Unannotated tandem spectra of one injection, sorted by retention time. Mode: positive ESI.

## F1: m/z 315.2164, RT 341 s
130.9995 | 71%
132.0928 | 73%
135.0043 | 90%
148.1667 | 88%
171.1346 | 94%
172.8571 | 73%
194.8418 | 75%
197.9795 | 88%
221.0352 | 96%
223.0547 | 57%
258.2823 | 84%
287.0460 | 82%
292.9190 | 88%
295.2328 | 80%
299.1680 | 78%
307.9017 | 92%
313.1092 | 96%
313.2094 | 100%

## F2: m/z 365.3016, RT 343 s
149.0255 | 67%
230.8737 | 83%
271.1457 | 95%
274.9339 | 86%
279.1839 | 55%
281.2894 | 64%
282.8838 | 69%
291.9525 | 43%
304.0621 | 59%
313.3911 | 90%
314.0150 | 100%
327.3393 | 72%
333.1910 | 91%
340.8338 | 47%
350.2112 | 48%
360.3578 | 24%
363.1586 | 64%
363.2310 | 45%

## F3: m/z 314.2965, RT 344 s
82.0029 | 52%
100.0880 | 66%
102.0104 | 55%
118.0849 | 84%
138.9966 | 73%
147.8737 | 48%
173.0770 | 54%
184.9075 | 58%
193.1482 | 69%
194.9807 | 55%
226.9593 | 57%
262.1313 | 82%
268.3053 | 57%
273.8921 | 55%
273.9975 | 57%
296.2942 | 100%
297.2983 | 48%
311.1298 | 55%

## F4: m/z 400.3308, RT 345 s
141.0902 | 51%
165.8187 | 35%
192.9463 | 38%
234.0473 | 42%
281.2472 | 100%
282.2413 | 51%
282.3182 | 19%
282.8936 | 54%
283.7243 | 30%
315.9963 | 29%
316.9274 | 27%
338.6730 | 56%
353.0434 | 42%
357.1461 | 46%
381.3070 | 52%
382.3609 | 25%
398.1805 | 35%
398.2917 | 65%

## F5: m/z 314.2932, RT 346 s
136.0073 | 34%
147.0520 | 53%
155.1187 | 38%
181.0606 | 62%
212.1930 | 60%
223.0338 | 13%
240.1822 | 62%
253.1776 | 51%
254.0333 | 15%
259.2010 | 37%
262.7406 | 8%
295.2361 | 56%
296.2966 | 100%
298.8478 | 60%
311.1261 | 41%

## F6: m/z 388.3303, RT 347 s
112.9899 | 42%
133.0344 | 48%
168.0892 | 21%
221.0263 | 35%
221.9385 | 26%
269.2505 | 100%
276.1593 | 33%
284.7880 | 23%
294.0269 | 23%
308.2509 | 15%
323.1184 | 23%
324.1388 | 37%
341.1643 | 29%
353.0023 | 29%
373.2091 | 38%
386.0550 | 29%
386.3092 | 20%

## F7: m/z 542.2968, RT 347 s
138.9684 | 77%
149.9500 | 61%
216.9710 | 70%
296.9689 | 95%
359.9460 | 63%
396.1063 | 68%
433.4833 | 82%
458.1551 | 82%
480.9881 | 60%
483.2411 | 82%
489.4751 | 100%
489.9904 | 88%
501.3506 | 68%
504.3406 | 60%
510.5181 | 77%
520.1000 | 89%
539.3136 | 65%
540.2939 | 67%

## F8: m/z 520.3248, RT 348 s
125.0040 | 52%
164.1036 | 66%
184.0762 | 100%
185.0780 | 60%
186.0838 | 52%
214.2213 | 66%
327.1698 | 49%
337.1109 | 48%
342.8868 | 47%
352.1951 | 66%
480.6652 | 64%
482.9717 | 51%
498.4850 | 55%
502.3304 | 56%
507.5009 | 53%
517.3170 | 49%
518.3042 | 58%
518.3948 | 64%

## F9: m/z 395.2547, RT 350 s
83.0243 | 75%
135.1084 | 63%
155.1014 | 63%
184.1452 | 91%
186.9210 | 65%
290.1090 | 65%
295.2021 | 100%
296.8971 | 56%
302.8764 | 53%
315.1269 | 72%
337.1843 | 72%
350.1665 | 68%
353.2045 | 61%
357.2366 | 74%
367.0299 | 79%
377.3731 | 74%
379.2970 | 49%
393.2239 | 77%

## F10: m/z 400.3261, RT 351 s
109.1146 | 76%
121.1035 | 87%
137.0724 | 52%
155.1014 | 59%
182.9078 | 54%
218.9808 | 68%
235.0624 | 90%
262.2281 | 44%
281.2527 | 54%
282.2704 | 100%
309.1917 | 68%
317.9949 | 81%
322.3428 | 46%
328.0273 | 83%
357.1689 | 35%
358.1512 | 56%
358.9841 | 89%
381.6999 | 84%

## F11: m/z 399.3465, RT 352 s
122.0359 | 6%
168.9340 | 7%
246.9029 | 9%
264.9614 | 8%
278.9078 | 8%
279.8259 | 7%
282.2659 | 6%
296.1259 | 9%
296.2939 | 100%
297.2971 | 12%
298.3011 | 11%
303.1464 | 6%
324.6836 | 7%
337.1347 | 9%
352.9164 | 7%
361.2119 | 9%
379.3161 | 6%
397.1820 | 7%

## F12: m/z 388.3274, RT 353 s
156.9159 | 49%
179.1750 | 50%
195.0335 | 47%
200.0204 | 39%
202.8732 | 50%
269.2475 | 100%
269.7873 | 39%
270.2559 | 40%
298.9545 | 47%
314.1065 | 61%
327.1915 | 36%
329.2357 | 33%
339.3289 | 40%
368.3348 | 48%
370.7411 | 50%
371.2548 | 44%
373.1515 | 41%
386.2076 | 39%

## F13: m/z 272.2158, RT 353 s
135.0042 | 43%
160.0512 | 9%
186.0811 | 64%
200.0345 | 100%
211.9380 | 66%
213.0636 | 70%
215.1363 | 75%
219.2046 | 77%
230.9431 | 57%
231.9755 | 100%
257.1130 | 60%
268.9772 | 45%

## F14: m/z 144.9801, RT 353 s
101.0459 | 95%
103.9591 | 54%
105.1006 | 58%
111.1053 | 78%
112.0063 | 19%
115.9644 | 40%
120.1113 | 50%
121.9701 | 36%
126.0430 | 39%
126.9540 | 25%
129.1180 | 100%
131.9624 | 78%
132.0676 | 70%
133.9634 | 35%
138.1205 | 46%

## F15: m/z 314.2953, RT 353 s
99.8512 | 60%
137.0980 | 37%
149.0181 | 40%
171.0356 | 53%
218.8776 | 38%
225.8393 | 53%
228.0549 | 12%
243.8665 | 53%
267.9859 | 55%
277.2220 | 53%
282.2680 | 69%
282.9740 | 48%
293.1676 | 42%
296.2115 | 47%
296.2884 | 100%

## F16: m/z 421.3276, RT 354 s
136.0723 | 64%
151.9550 | 78%
174.0286 | 64%
199.8909 | 59%
206.1146 | 70%
249.7536 | 64%
289.9394 | 60%
296.2962 | 100%
297.2910 | 56%
313.0810 | 73%
318.2680 | 73%
355.1556 | 67%
356.9844 | 56%
357.3191 | 64%
363.3359 | 56%
364.3261 | 94%
379.3277 | 67%
392.2303 | 60%

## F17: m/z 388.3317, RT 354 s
122.1042 | 45%
199.9360 | 37%
207.1387 | 35%
207.1903 | 5%
223.9204 | 37%
247.0592 | 24%
269.2477 | 75%
270.2582 | 33%
315.1938 | 30%
320.0137 | 34%
327.9983 | 34%
329.2321 | 16%
329.9764 | 22%
341.1827 | 40%
347.9021 | 19%
369.1985 | 13%
386.2975 | 58%
388.3360 | 100%

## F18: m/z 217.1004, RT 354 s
135.0875 | 76%
141.1375 | 68%
141.9804 | 66%
145.9176 | 73%
159.0119 | 47%
175.9689 | 71%
192.9878 | 90%
193.0846 | 75%
197.1095 | 36%
198.0046 | 47%
198.9747 | 100%
211.1044 | 47%
215.1836 | 66%

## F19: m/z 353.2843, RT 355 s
90.9835 | 31%
134.9973 | 36%
142.1203 | 100%
222.9595 | 44%
264.1134 | 34%
293.0517 | 52%
294.0474 | 38%
295.1985 | 37%
296.6923 | 18%
305.1455 | 62%
306.8967 | 37%
313.2606 | 49%
313.2923 | 57%
314.2899 | 33%
316.1201 | 53%
316.2015 | 42%
319.0496 | 56%
351.2248 | 41%

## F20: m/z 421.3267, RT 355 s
125.1087 | 69%
141.0690 | 56%
170.0014 | 44%
203.1427 | 45%
225.9980 | 48%
253.9510 | 62%
298.3013 | 41%
305.1909 | 43%
316.2938 | 50%
323.2725 | 39%
339.1825 | 50%
342.2057 | 44%
359.2104 | 56%
363.3258 | 100%
394.7216 | 45%
417.0356 | 43%
419.1027 | 48%
419.3635 | 57%

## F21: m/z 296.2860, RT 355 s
111.0187 | 74%
121.1035 | 48%
123.1576 | 6%
129.9947 | 40%
145.1209 | 59%
152.1170 | 36%
161.1320 | 65%
175.1252 | 40%
177.1590 | 43%
195.9574 | 38%
239.2365 | 52%
255.2720 | 50%
257.2463 | 100%
257.9276 | 10%
277.0930 | 19%
292.9429 | 39%
294.2626 | 40%

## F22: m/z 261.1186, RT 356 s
175.0015 | 92%
181.9079 | 78%
212.1178 | 78%
218.9602 | 100%
223.0475 | 73%
224.0486 | 73%
227.9679 | 92%
243.2238 | 49%
246.1531 | 71%
259.2877 | 65%

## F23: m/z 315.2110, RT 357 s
112.0275 | 73%
134.9998 | 78%
151.0415 | 89%
206.2063 | 80%
214.9358 | 95%
221.1242 | 53%
255.0719 | 76%
257.0974 | 53%
261.2109 | 89%
261.9995 | 100%
272.2152 | 69%
277.2488 | 75%
290.0008 | 73%
296.2290 | 73%
313.1588 | 62%
313.2081 | 69%
313.2328 | 71%
313.2605 | 75%

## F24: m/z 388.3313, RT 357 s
109.1043 | 59%
134.9998 | 64%
151.1051 | 66%
169.0118 | 75%
217.0739 | 100%
243.1991 | 71%
255.2348 | 75%
269.2453 | 69%
270.2487 | 71%
310.3232 | 80%
316.1135 | 78%
328.1934 | 63%
329.2325 | 59%
336.2970 | 69%
345.2239 | 66%
348.8720 | 80%
366.7709 | 71%
386.0673 | 98%

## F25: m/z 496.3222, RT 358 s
104.0649 | 77%
104.1053 | 70%
184.0698 | 100%
227.1275 | 74%
227.1995 | 65%
258.1067 | 67%
269.9119 | 85%
302.9771 | 61%
321.1900 | 62%
348.0362 | 77%
369.1990 | 74%
383.0077 | 67%
395.6792 | 98%
406.1590 | 68%
441.3044 | 59%
441.7937 | 71%
467.5623 | 94%
471.1969 | 71%

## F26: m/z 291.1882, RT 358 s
82.0337 | 19%
121.1035 | 13%
140.1064 | 25%
142.1279 | 43%
149.0572 | 10%
152.0779 | 33%
155.1561 | 25%
160.1313 | 100%
219.9805 | 22%
220.9378 | 35%
227.0135 | 15%
233.0893 | 20%
233.1686 | 38%
234.0081 | 30%
247.0095 | 18%
249.0091 | 18%
273.2256 | 36%
289.1555 | 56%

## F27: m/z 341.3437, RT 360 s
98.9881 | 74%
115.0875 | 77%
125.0976 | 17%
135.0090 | 83%
154.1957 | 61%
201.0492 | 50%
240.2349 | 68%
241.2261 | 52%
265.8728 | 73%
270.1244 | 24%
293.9419 | 35%
296.2872 | 59%
296.3180 | 100%
298.9273 | 73%
301.1922 | 53%
303.0082 | 38%
309.0694 | 59%
317.1935 | 52%

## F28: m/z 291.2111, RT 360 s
78.9522 | 66%
142.1220 | 35%
148.9940 | 44%
160.1335 | 100%
160.1786 | 10%
169.8044 | 17%
186.9701 | 36%
188.7813 | 61%
203.1059 | 14%
212.1266 | 32%
229.1444 | 53%
245.1395 | 24%
250.9225 | 33%
273.2165 | 92%
282.3419 | 45%
288.9105 | 35%
289.1542 | 63%

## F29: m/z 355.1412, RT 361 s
135.0067 | 93%
202.2221 | 93%
209.1143 | 70%
218.8986 | 91%
219.2196 | 100%
223.2185 | 82%
233.0562 | 79%
289.0966 | 86%
296.2978 | 59%
310.9792 | 59%
313.2019 | 88%
314.1800 | 88%
315.2049 | 73%
319.1710 | 80%
334.2165 | 68%
338.3440 | 73%
339.2414 | 68%
352.7075 | 71%

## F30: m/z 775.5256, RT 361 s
154.0105 | 43%
173.0824 | 31%
213.1075 | 36%
221.1391 | 43%
279.1176 | 33%
357.0037 | 34%
399.2707 | 100%
400.2606 | 37%
431.2369 | 33%
467.2999 | 30%
540.3502 | 36%
600.7574 | 40%
649.3237 | 41%
653.4734 | 38%
684.3229 | 34%
742.9993 | 42%
773.4057 | 38%
775.5266 | 37%

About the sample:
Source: Homo sapiens
Mass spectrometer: maXis
Study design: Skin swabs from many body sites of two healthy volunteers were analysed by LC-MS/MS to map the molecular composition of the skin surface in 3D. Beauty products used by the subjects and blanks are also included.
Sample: material: skin swab; method: electrospray ionization (positive), C18 reverse phase, maXis Impact; clinical group: healthy; extract: ethanol-water (1:1)
Study: 3D molecular analysis of skin surface -man -Woman. MS/MS Data
Accession: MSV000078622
